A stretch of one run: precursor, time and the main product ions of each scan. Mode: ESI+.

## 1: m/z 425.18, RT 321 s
109.0651 [370], 123.0808 [297], 133.1019 [322], 145.1019 [316], 171.1180 [295], 173.0973 [310], 213.0922 [304], 241.1235 [292], 255.1023 [335], 273.1135 [327], 283.1336 [288], 287.1292 [298], 297.1494 [290], 301.1445 [311], 311.1294 [296], 315.1238 [383], 315.1601 [311], 329.1393 [411], 343.1570 [444], 347.1523 [339], 361.1656 [470], 389.1609 [486], 390.1627 [322], 393.1615 [303], 407.1331 [319], 407.1721 [292], 408.1703 [309], 425.1852 [999]

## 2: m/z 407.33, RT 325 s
93.0702 [322], 100.1027 [366], 109.0651 [332], 147.0821 [323], 171.1173 [326], 173.0970 [328], 187.1121 [303], 216.1754 [421], 217.1783 [700], 227.1070 [305], 255.1387 [373], 256.2549 [433], 283.1333 [502], 301.1441 [378], 311.1290 [393], 315.1603 [431], 317.2790 [999], 325.1435 [354], 329.1392 [431], 335.2901 [833], 343.1568 [700], 347.1513 [355], 353.1386 [324], 353.3014 [476], 361.1671 [447], 371.1507 [596], 389.1599 [769], 389.2032 [394]

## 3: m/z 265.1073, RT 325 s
107.0856 [10], 119.0856 [11], 121.0289 [10], 143.0496 [11], 145.1014 [14], 149.0236 [999], 159.0813 [13], 159.1167 [16], 161.0601 [46], 161.0965 [12], 177.0913 [12], 187.1113 [11], 189.0548 [39], 191.0272 [12], 191.1065 [13], 201.1269 [11], 205.0855 [12], 205.1227 [12], 207.0655 [433], 219.1020 [14], 219.1384 [17], 229.1235 [12], 247.1327 [24], 265.1071 [192]

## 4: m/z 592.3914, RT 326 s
81.0701 [100], 83.0495 [11], 83.0859 [13], 85.0649 [11], 87.0443 [157], 89.0599 [999], 99.0443 [40], 99.0806 [199], 103.0756 [11], 113.0965 [39], 117.0914 [72], 131.0703 [50], 133.0861 [954], 143.1069 [120], 151.0969 [44], 175.0973 [24], 177.1126 [180], 187.1328 [56], 195.1230 [64], 221.1389 [11], 231.1590 [123], 239.1503 [34], 275.1856 [34], 337.2227 [30], 381.2481 [14], 425.2752 [40], 447.3472 [40], 575.3657 [139]

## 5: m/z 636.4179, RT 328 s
81.0701 [52], 83.0857 [10], 87.0443 [150], 89.0599 [999], 99.0806 [208], 103.0755 [16], 107.0705 [14], 113.0961 [32], 117.0910 [10], 131.0706 [47], 133.0861 [682], 143.1069 [41], 151.0966 [19], 175.0969 [27], 177.1124 [182], 187.1337 [16], 195.1229 [37], 221.1387 [20], 231.1596 [33], 239.1493 [22], 275.1862 [14], 283.1747 [24], 293.1956 [10], 327.2016 [29], 371.2281 [17], 447.3484 [20], 601.3795 [14], 619.3908 [149]

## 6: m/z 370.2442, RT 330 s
83.0494 [55], 87.0442 [35], 89.0599 [638], 101.0599 [165], 103.0755 [124], 115.0755 [999], 117.0547 [409], 117.0910 [66], 127.0755 [555], 131.0705 [261], 133.0861 [704], 145.0861 [46], 161.1177 [48], 175.0967 [32], 177.1126 [109], 189.1119 [29], 221.1384 [66], 233.1388 [32], 271.1324 [36], 289.1429 [62], 307.1536 [43], 317.1379 [55], 321.1912 [444], 335.1115 [35], 335.1483 [118], 353.1591 [76], 353.2150 [50], 353.2548 [30]

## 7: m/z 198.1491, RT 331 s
83.0858 [10], 93.0701 [6], 95.0494 [10], 95.0856 [12], 107.0860 [11], 109.1014 [38], 110.0603 [10], 110.0968 [59], 124.0758 [13], 134.1046 [6], 136.0218 [20], 137.0965 [20], 138.0913 [36], 152.1436 [178], 170.1543 [28], 179.9943 [26], 180.1114 [17], 180.1385 [585], 198.1491 [999]

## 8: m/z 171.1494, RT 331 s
83.0857 [115], 89.0711 [708], 171.1494 [999]

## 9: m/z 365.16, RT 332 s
145.1014 [238], 157.1014 [343], 171.1171 [234], 173.0965 [244], 185.1324 [235], 187.1123 [298], 189.0903 [252], 199.1113 [284], 213.1273 [300], 227.1078 [287], 227.1444 [237], 241.1228 [348], 255.1389 [406], 259.1334 [285], 269.1180 [274], 273.1496 [259], 283.1335 [381], 287.1285 [381], 301.1149 [320], 301.1440 [503], 305.1393 [253], 319.1550 [418], 329.1380 [422], 329.1754 [336], 333.1396 [266], 347.1497 [658], 347.1862 [513], 365.1587 [999]

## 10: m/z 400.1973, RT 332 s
87.0442 [174], 89.0598 [178], 217.1226 [175], 241.1229 [235], 245.1183 [238], 259.1333 [293], 273.1487 [236], 277.1438 [197], 287.1276 [287], 291.1226 [193], 291.1587 [167], 301.1435 [440], 305.1388 [318], 315.1226 [166], 319.1176 [258], 319.1541 [546], 323.1487 [170], 329.1382 [233], 333.1342 [235], 337.1279 [319], 337.1653 [377], 347.1495 [716], 347.1864 [176], 351.1452 [239], 365.1223 [396], 365.1601 [999], 383.1325 [166], 383.1744 [414]

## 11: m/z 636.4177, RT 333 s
81.0701 [77], 87.0443 [149], 89.0599 [999], 99.0440 [17], 99.0806 [174], 103.0754 [22], 107.0704 [19], 113.0963 [40], 117.0912 [81], 131.0704 [44], 133.0861 [879], 143.1069 [113], 151.0966 [36], 161.1175 [26], 175.0968 [20], 177.1124 [210], 187.1329 [55], 195.1231 [39], 221.1388 [17], 231.1596 [81], 239.1494 [38], 275.1853 [35], 283.1748 [14], 381.2483 [15], 425.2743 [18], 447.3488 [27], 469.3014 [14], 619.3914 [88]

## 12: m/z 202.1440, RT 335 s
79.0545 [56], 81.0702 [24], 83.0858 [101], 86.0597 [11], 93.0701 [48], 97.1013 [305], 100.1118 [16], 107.0857 [271], 109.1010 [20], 111.0802 [22], 124.0839 [15], 124.1123 [82], 125.0602 [13], 125.0963 [433], 135.0806 [223], 142.1229 [129], 142.1592 [21], 152.1073 [94], 153.0913 [204], 157.1225 [23], 167.1068 [21], 170.1178 [999], 171.1023 [26]

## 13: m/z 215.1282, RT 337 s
79.0545 [31], 81.0701 [38], 93.0700 [25], 95.0492 [23], 95.0857 [116], 97.0651 [21], 105.0700 [173], 107.0856 [27], 109.0647 [28], 109.1013 [29], 111.0444 [16], 111.0807 [15], 113.0598 [18], 119.0862 [20], 123.0806 [729], 133.0650 [69], 137.0601 [17], 137.0963 [29], 151.0756 [999], 151.1101 [23], 155.0705 [33], 155.1069 [24], 165.0914 [16], 169.0861 [20], 169.1015 [15], 179.1065 [23], 183.1017 [60], 197.1175 [24]

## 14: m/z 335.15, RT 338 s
81.0702 [305], 109.0650 [144], 119.0859 [184], 145.1018 [160], 157.1018 [165], 161.0963 [152], 171.1167 [165], 183.1167 [149], 187.1115 [154], 197.1332 [127], 215.1075 [157], 229.1225 [198], 241.1388 [327], 243.1383 [235], 257.1157 [132], 258.1126 [126], 271.1339 [216], 275.1295 [151], 285.1543 [179], 289.1439 [319], 299.1282 [168], 299.1647 [150], 303.1287 [138], 303.1663 [191], 317.1397 [375], 317.1764 [198], 318.1344 [240], 335.1496 [999]

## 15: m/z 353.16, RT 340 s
101.0600 [147], 103.0755 [999], 109.0652 [184], 117.0912 [353], 119.0857 [140], 127.0756 [168], 143.0342 [316], 145.1014 [154], 159.0809 [161], 161.0968 [153], 161.1179 [244], 171.1168 [151], 173.0967 [157], 177.0912 [139], 187.1118 [196], 215.1078 [222], 229.1224 [233], 243.1381 [202], 247.1321 [151], 257.1172 [178], 271.1336 [222], 275.1284 [196], 289.1440 [296], 307.1553 [209], 317.1389 [385], 335.1497 [388], 336.1507 [150], 353.1591 [606]

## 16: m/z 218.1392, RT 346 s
79.0544 [18], 81.0701 [31], 95.0856 [55], 105.0700 [66], 123.0806 [360], 125.0598 [16], 130.0654 [16], 133.0501 [15], 133.0648 [29], 141.0913 [44], 151.0756 [999], 158.0606 [37], 160.0749 [13], 169.0862 [59], 183.1019 [282], 186.0549 [24], 187.0968 [65], 190.0946 [11], 201.1123 [150]

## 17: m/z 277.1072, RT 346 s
93.0699 [16], 95.0492 [23], 107.0492 [15], 121.0285 [999], 121.0648 [73], 123.0441 [188], 135.0805 [107], 161.0963 [37], 171.0806 [64], 173.0963 [25], 183.0654 [114], 185.0962 [23], 189.0911 [158], 199.0755 [16], 213.0912 [56], 215.1070 [31], 217.0862 [304], 231.1018 [186], 241.0862 [17], 259.0966 [212], 277.1069 [41]

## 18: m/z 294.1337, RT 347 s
93.0700 [13], 95.0493 [14], 121.0286 [999], 121.0649 [107], 123.0442 [189], 135.0806 [119], 161.0963 [29], 165.0555 [11], 171.0807 [48], 173.0964 [23], 183.0655 [227], 185.0959 [16], 189.0913 [135], 199.0763 [13], 213.0914 [66], 215.1073 [54], 217.0864 [498], 231.1020 [362], 241.0861 [37], 259.0967 [619], 276.1248 [11], 277.1072 [486], 294.1352 [26]

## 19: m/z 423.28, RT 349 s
87.0443 [651], 89.0598 [999], 95.0491 [430], 95.0857 [295], 109.0650 [410], 117.0548 [633], 119.0858 [392], 123.0807 [304], 133.0862 [633], 133.1016 [294], 215.1074 [322], 253.1235 [372], 255.1387 [301], 267.1385 [396], 299.1275 [395], 313.1433 [338], 317.1390 [351], 331.1558 [305], 341.1380 [321], 341.1762 [430], 345.1336 [300], 359.1888 [473], 377.1611 [312], 387.1438 [296], 387.1855 [450], 391.1409 [317], 405.1453 [452], 405.2001 [409]

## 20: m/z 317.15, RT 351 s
93.0701 [24], 106.0650 [24], 109.0649 [21], 119.0857 [22], 122.0602 [31], 132.0812 [40], 134.0601 [48], 135.0678 [23], 136.0759 [201], 143.0858 [21], 145.1014 [20], 148.0759 [723], 149.0845 [24], 166.0865 [751], 174.0917 [111], 176.0710 [74], 194.0814 [999], 212.1071 [25], 229.1355 [100], 243.1145 [81], 257.1298 [72], 270.1720 [59], 271.1448 [212], 271.1711 [21], 285.1233 [133], 289.1551 [42], 299.1378 [162], 299.1684 [37]

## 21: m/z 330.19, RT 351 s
127.0766 [47], 140.0894 [208], 141.0926 [476], 142.0961 [522], 143.0993 [228], 154.0963 [68], 155.0990 [92], 156.0851 [106], 156.1026 [51], 157.0879 [250], 158.0911 [254], 159.0942 [100], 168.0843 [129], 169.0876 [565], 170.0910 [999], 171.0941 [737], 172.0964 [226], 173.1109 [108], 174.1136 [65], 190.1172 [47], 201.1054 [80], 201.1119 [67], 202.1199 [156], 203.1226 [143], 283.1848 [70], 295.1538 [45], 298.1756 [163], 312.1828 [45]

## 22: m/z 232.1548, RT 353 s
88.0758 [36], 95.0857 [66], 97.0650 [158], 101.0963 [180], 109.1012 [19], 113.0963 [71], 123.0803 [14], 129.0912 [999], 137.0961 [17], 155.0720 [11], 155.1069 [537], 157.0863 [256], 165.0916 [22], 171.1384 [30], 172.0588 [23], 190.0979 [35], 197.1176 [85], 215.1282 [299]

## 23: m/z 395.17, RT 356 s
99.0442 [286], 107.0860 [250], 109.0648 [251], 143.0996 [225], 145.1013 [219], 147.0809 [219], 157.1013 [260], 165.0916 [224], 171.1177 [291], 173.0968 [264], 187.1113 [262], 197.1323 [228], 229.1230 [281], 243.1381 [238], 253.1231 [258], 257.1169 [221], 271.1336 [371], 285.1490 [372], 299.1280 [352], 299.1637 [222], 313.1436 [388], 317.1385 [270], 331.1552 [481], 349.1646 [258], 359.1490 [499], 363.1482 [317], 377.1592 [527], 395.1693 [999]

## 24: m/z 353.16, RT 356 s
107.0859 [298], 109.0651 [416], 119.0856 [380], 121.1013 [318], 123.0807 [399], 145.1013 [314], 147.0806 [303], 155.0707 [616], 157.1012 [372], 159.1174 [317], 173.0964 [339], 175.1118 [332], 187.1118 [375], 201.1275 [315], 215.1069 [452], 229.1229 [478], 233.1175 [290], 243.1386 [454], 247.1323 [389], 257.1175 [346], 271.1332 [369], 275.1283 [500], 289.1433 [682], 307.1541 [406], 317.1389 [550], 317.1749 [369], 335.1490 [714], 353.1588 [999]

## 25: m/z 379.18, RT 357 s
105.0702 [154], 107.0855 [163], 109.0650 [150], 157.1011 [160], 159.0809 [151], 173.0969 [151], 189.0914 [162], 199.1120 [152], 213.1273 [191], 227.1075 [179], 229.1225 [173], 241.1227 [210], 255.1382 [290], 259.1332 [149], 269.1181 [166], 269.1524 [233], 273.1485 [196], 283.1334 [200], 287.1645 [158], 297.1489 [218], 301.1441 [261], 315.1598 [400], 333.1709 [296], 343.1549 [357], 347.1510 [150], 361.1272 [233], 361.1662 [504], 379.1753 [999]

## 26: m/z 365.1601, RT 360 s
99.0443 [597], 109.0652 [200], 119.0859 [206], 157.1012 [208], 159.0656 [333], 159.1169 [197], 171.1170 [202], 173.0963 [196], 185.1327 [183], 199.1121 [218], 213.1277 [226], 217.1225 [187], 241.1216 [220], 255.1382 [252], 259.1330 [248], 273.1495 [214], 283.1333 [227], 287.1285 [294], 301.1442 [350], 301.1803 [192], 305.1391 [178], 319.1547 [253], 329.1384 [288], 329.1760 [239], 333.1389 [206], 347.1495 [470], 347.1866 [311], 365.1591 [999]

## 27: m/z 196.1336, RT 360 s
95.0857 [12], 105.0701 [25], 107.0856 [24], 108.0808 [11], 109.1014 [12], 113.9637 [10], 122.0966 [23], 133.0651 [22], 136.0759 [13], 150.0916 [101], 150.1278 [32], 152.1074 [16], 163.0993 [11], 164.1073 [65], 178.1230 [999], 196.1335 [979]

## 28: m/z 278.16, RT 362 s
79.0548 [36], 81.0702 [204], 107.0858 [18], 109.0650 [999], 117.0548 [843], 125.0962 [10], 135.0653 [45], 141.0914 [20], 151.0995 [18], 153.0912 [185], 218.1171 [15], 232.1373 [21], 243.1231 [55], 246.1132 [30], 260.1310 [25], 261.1337 [100]

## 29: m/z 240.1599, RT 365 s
107.0851 [37], 110.0602 [51], 113.0957 [32], 123.0800 [30], 133.1014 [47], 134.0595 [28], 135.0795 [24], 136.0759 [81], 138.0916 [77], 148.0752 [55], 158.0983 [22], 159.0799 [21], 161.0827 [27], 163.1113 [21], 165.1278 [127], 166.0862 [60], 176.1073 [299], 177.0904 [22], 180.1018 [194], 184.0970 [43], 190.1231 [43], 191.1069 [169], 208.0955 [54], 208.1335 [999], 222.1194 [23], 222.1487 [45], 223.1318 [27], 240.1582 [397]

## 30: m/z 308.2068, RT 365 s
79.0545 [11], 81.0701 [127], 87.0443 [28], 89.0599 [350], 99.0443 [23], 99.0806 [576], 107.0704 [15], 109.0650 [133], 113.0961 [12], 133.0861 [290], 141.0912 [999], 151.0967 [354], 153.0912 [95], 171.1019 [71], 259.1544 [42], 291.1839 [14]

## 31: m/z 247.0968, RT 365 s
81.0701 [94], 107.0493 [94], 109.0650 [165], 113.0599 [558], 121.0286 [343], 125.0598 [82], 127.0756 [87], 131.0858 [128], 135.0806 [890], 143.1079 [90], 145.0650 [131], 147.0808 [77], 153.0551 [115], 154.0962 [90], 159.0807 [615], 173.0601 [102], 186.1222 [223], 187.0756 [999], 187.1106 [78], 187.1257 [81], 188.0834 [455], 191.1069 [94], 215.0707 [514], 215.1212 [76], 219.1018 [223], 229.1224 [94], 233.0814 [228], 247.0964 [978]

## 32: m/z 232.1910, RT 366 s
88.0758 [999], 106.0863 [165], 109.1012 [14], 127.1119 [19], 171.1381 [737], 232.1907 [297]

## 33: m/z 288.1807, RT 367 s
83.0495 [19], 96.0809 [278], 97.0650 [31], 111.0441 [117], 114.0915 [999], 115.0755 [53], 129.0548 [23], 129.0911 [223], 133.1012 [11], 143.0706 [40], 146.1177 [125], 161.0812 [26], 178.1228 [76], 180.1384 [39], 193.0868 [22], 193.1227 [13], 206.1179 [257], 221.1178 [11], 224.1285 [447], 228.1598 [182], 239.0910 [17], 242.1397 [10], 253.1073 [18], 253.1434 [23], 256.1545 [460], 271.1182 [10], 271.1539 [13], 288.1819 [135]

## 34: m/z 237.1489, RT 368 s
81.0702 [36], 93.0700 [48], 99.0443 [51], 107.0856 [54], 109.0650 [48], 119.0858 [47], 121.0649 [57], 121.1012 [42], 131.0858 [55], 133.1015 [56], 135.0806 [73], 137.0598 [49], 145.1012 [38], 149.0963 [50], 159.1172 [233], 160.0686 [35], 161.0961 [38], 163.0756 [112], 173.1328 [42], 177.0913 [56], 177.1276 [90], 179.1068 [39], 181.0863 [127], 191.1070 [58], 201.1272 [36], 219.1027 [43], 219.1382 [125], 237.1487 [999]

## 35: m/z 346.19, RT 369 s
123.0807 [56], 167.0715 [81], 168.0756 [97], 169.0781 [78], 191.1075 [64], 233.1169 [87], 237.1131 [55], 239.1489 [97], 240.1534 [84], 251.1279 [136], 261.1127 [58], 265.1443 [86], 267.1532 [168], 268.1461 [999], 269.1500 [478], 270.1445 [56], 279.1233 [123], 283.1541 [72], 285.1639 [405], 286.1689 [86], 293.1391 [88], 296.1524 [170], 297.1440 [429], 300.1635 [61], 311.1491 [114], 314.1621 [642], 329.1709 [760], 346.1925 [346]

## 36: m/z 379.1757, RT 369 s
109.0649 [177], 121.1014 [140], 135.0805 [158], 145.1013 [142], 157.1012 [214], 161.0961 [167], 171.1169 [156], 173.0957 [169], 199.1115 [160], 213.1281 [164], 227.1079 [151], 227.1441 [141], 241.1229 [202], 255.1386 [270], 269.1534 [174], 273.1490 [235], 283.1329 [189], 287.1641 [145], 297.1486 [228], 301.1074 [144], 301.1440 [249], 315.1595 [312], 319.1554 [191], 333.1707 [252], 343.1553 [271], 347.1545 [188], 361.1656 [406], 379.1758 [999]

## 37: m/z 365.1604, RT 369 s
105.0700 [238], 119.0857 [263], 145.1018 [223], 157.1015 [267], 158.0823 [390], 159.1171 [278], 161.0959 [238], 171.1172 [239], 173.0966 [244], 185.0963 [222], 199.1121 [271], 213.1279 [305], 241.1235 [245], 255.1384 [280], 259.1330 [248], 269.1187 [269], 273.1499 [233], 287.1290 [365], 301.1450 [395], 301.1811 [284], 305.1400 [245], 319.1563 [324], 329.1423 [294], 329.1765 [287], 333.1401 [292], 347.1505 [593], 347.1867 [405], 365.1593 [999]

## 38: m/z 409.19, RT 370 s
81.0702 [329], 89.0598 [274], 99.0442 [790], 135.0807 [302], 157.1015 [278], 159.0811 [267], 161.0970 [318], 171.1175 [310], 173.0969 [284], 183.1173 [309], 199.1119 [279], 213.1280 [262], 215.1073 [271], 225.1285 [354], 239.1437 [273], 243.1379 [267], 257.1184 [259], 257.1544 [271], 267.1385 [256], 285.1487 [287], 299.1647 [255], 313.1436 [411], 327.1586 [345], 331.1551 [360], 345.1707 [450], 373.1636 [435], 391.1764 [473], 409.1888 [999]

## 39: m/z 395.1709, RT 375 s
95.0493 [250], 107.0857 [256], 109.0648 [280], 119.0858 [254], 133.1015 [240], 135.0805 [255], 145.1012 [268], 157.1015 [255], 173.0962 [280], 187.1119 [266], 211.1123 [241], 225.1294 [279], 257.1177 [271], 271.1336 [310], 285.1489 [319], 299.1276 [276], 303.1593 [255], 313.1437 [326], 317.1385 [329], 331.1536 [427], 335.1491 [243], 345.1337 [241], 349.1648 [259], 359.1482 [322], 359.1869 [243], 363.1455 [255], 377.1559 [504], 395.1678 [999]

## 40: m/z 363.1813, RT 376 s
105.0700 [210], 109.0645 [193], 119.0855 [194], 128.0804 [198], 133.1009 [204], 145.1015 [205], 156.0754 [226], 157.0784 [410], 157.1014 [235], 171.1169 [277], 183.1180 [207], 192.1012 [226], 199.1121 [184], 211.1132 [207], 257.1161 [192], 257.1545 [207], 267.1387 [204], 271.1335 [239], 271.1693 [272], 281.1540 [183], 285.1494 [247], 299.1643 [427], 317.1382 [199], 317.1755 [426], 327.1599 [332], 345.1328 [292], 345.1711 [550], 363.1810 [999]

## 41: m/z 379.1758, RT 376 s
107.0856 [174], 109.0649 [149], 123.0807 [154], 135.0807 [153], 145.1013 [216], 157.1021 [185], 159.1171 [162], 161.0964 [157], 187.1122 [173], 199.1126 [207], 213.1288 [201], 215.1073 [152], 255.1383 [254], 259.1340 [164], 269.1541 [272], 273.1473 [185], 283.1333 [231], 287.1287 [157], 287.1643 [185], 297.1491 [288], 301.1445 [258], 315.1596 [421], 319.1546 [152], 333.1700 [272], 343.1547 [324], 347.1539 [174], 361.1658 [480], 379.1751 [999]

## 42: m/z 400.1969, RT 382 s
83.0496 [270], 87.0443 [216], 97.0651 [279], 101.0600 [999], 115.0756 [735], 117.0548 [295], 157.1017 [180], 201.1284 [168], 245.1181 [188], 259.1335 [297], 273.1490 [274], 277.1436 [168], 287.1281 [381], 301.1435 [253], 305.1384 [431], 315.1231 [186], 319.1544 [529], 323.1494 [198], 329.1387 [191], 329.1703 [213], 333.1333 [252], 337.1654 [360], 347.1493 [461], 347.1866 [368], 351.1452 [384], 365.1596 [881], 365.1978 [270], 383.1713 [360]

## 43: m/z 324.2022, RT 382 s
83.0858 [12], 99.0442 [21], 111.0806 [19], 113.0962 [17], 117.0548 [999], 155.1069 [193], 161.0811 [204], 289.1660 [35], 307.1535 [19]

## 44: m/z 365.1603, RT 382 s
105.0701 [169], 107.0858 [175], 119.0858 [201], 145.1012 [169], 157.1016 [223], 161.0966 [166], 171.1171 [199], 173.0960 [204], 185.1329 [173], 199.1124 [203], 203.1068 [182], 217.1232 [173], 241.1223 [212], 255.1388 [216], 259.1320 [215], 273.1492 [207], 283.1331 [171], 287.1281 [260], 287.1645 [165], 301.1439 [316], 301.1801 [261], 305.1386 [172], 319.1545 [261], 329.1384 [179], 329.1758 [259], 347.1490 [382], 347.1867 [444], 365.1581 [999]

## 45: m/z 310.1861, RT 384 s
83.0495 [11], 115.0755 [775], 117.0547 [999], 127.0754 [18], 135.0652 [14], 161.0811 [263], 261.1334 [34], 293.1381 [12]

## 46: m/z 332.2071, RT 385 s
87.0443 [23], 89.0599 [506], 91.0543 [39], 93.0700 [152], 95.0493 [20], 103.0545 [19], 119.0495 [25], 119.0858 [24], 121.0650 [999], 133.0861 [377], 135.0805 [18], 139.0756 [25], 147.0806 [68], 149.0964 [21], 165.0913 [470], 177.1127 [65], 195.1019 [26], 205.0863 [19], 209.1175 [182], 227.1267 [23], 237.1126 [23], 255.1232 [26], 265.1074 [19], 269.1381 [37], 271.1548 [20], 283.1186 [25], 283.1545 [20], 315.1806 [404]

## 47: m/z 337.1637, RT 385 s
101.0602 [117], 107.0856 [97], 121.1011 [78], 135.0808 [82], 145.1012 [118], 157.1012 [109], 161.0964 [93], 171.1176 [104], 173.0965 [87], 175.1120 [88], 185.1335 [97], 189.0914 [75], 199.1119 [81], 203.1073 [94], 217.1226 [116], 231.1387 [137], 241.1224 [84], 245.1180 [79], 245.1540 [88], 255.1384 [80], 259.1335 [131], 273.1490 [183], 277.1441 [77], 291.1591 [109], 301.1436 [110], 319.1542 [183], 319.1917 [90], 337.1634 [999]

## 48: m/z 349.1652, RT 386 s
107.0855 [141], 109.0651 [157], 119.0861 [146], 121.0654 [151], 133.1016 [168], 145.1013 [148], 157.1017 [210], 171.1168 [147], 173.0960 [135], 175.1115 [134], 187.1125 [157], 201.1280 [142], 215.1069 [157], 229.1232 [211], 239.1436 [136], 243.1373 [190], 257.1166 [155], 257.1524 [226], 271.1345 [257], 285.1504 [322], 289.1457 [184], 299.1018 [252], 303.1606 [376], 313.1447 [270], 317.1446 [170], 331.1557 [448], 331.1927 [209], 349.1652 [999]

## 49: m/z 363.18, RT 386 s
107.0860 [217], 121.0648 [266], 121.1018 [183], 131.0863 [191], 133.1015 [209], 157.1021 [254], 161.0969 [198], 171.1180 [183], 173.0961 [236], 183.1178 [192], 189.0919 [188], 197.1337 [195], 199.1113 [224], 211.1131 [202], 225.1284 [229], 239.1434 [207], 257.1176 [223], 257.1535 [208], 271.1345 [209], 271.1687 [224], 281.1551 [183], 285.1502 [236], 299.1654 [461], 317.1764 [289], 327.1599 [406], 345.1351 [275], 345.1712 [517], 363.1815 [999]

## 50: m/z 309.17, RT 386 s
105.0700 [267], 107.0856 [309], 109.0648 [263], 119.0857 [339], 121.1014 [269], 133.1013 [344], 135.0808 [273], 145.1012 [418], 157.1018 [327], 159.1170 [356], 161.0963 [366], 171.1170 [282], 173.1326 [270], 175.1121 [285], 185.1330 [295], 187.1124 [288], 189.0912 [322], 203.1068 [325], 217.1223 [290], 231.1022 [360], 231.1384 [329], 245.1182 [264], 245.1539 [491], 249.1113 [261], 273.1491 [439], 291.1239 [378], 291.1596 [642], 309.1694 [999]

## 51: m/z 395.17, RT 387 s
95.0494 [312], 105.0703 [320], 107.0858 [367], 109.0648 [430], 119.0857 [462], 123.0805 [315], 135.0806 [340], 145.1021 [458], 161.0968 [308], 187.1124 [316], 215.1072 [357], 229.1229 [318], 243.1383 [354], 271.1335 [431], 281.1541 [412], 285.1483 [416], 299.1274 [520], 299.1641 [568], 317.1389 [433], 331.1538 [533], 331.1912 [389], 359.1458 [395], 359.1860 [334], 363.1433 [325], 377.1532 [428], 377.1996 [421], 378.1622 [322], 395.1665 [999]

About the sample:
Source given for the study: environmental samples
Instrument: Q Exactive
Setting: coral reef, Moorea
Material: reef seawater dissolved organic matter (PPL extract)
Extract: solid-phase extraction (PPL)
Data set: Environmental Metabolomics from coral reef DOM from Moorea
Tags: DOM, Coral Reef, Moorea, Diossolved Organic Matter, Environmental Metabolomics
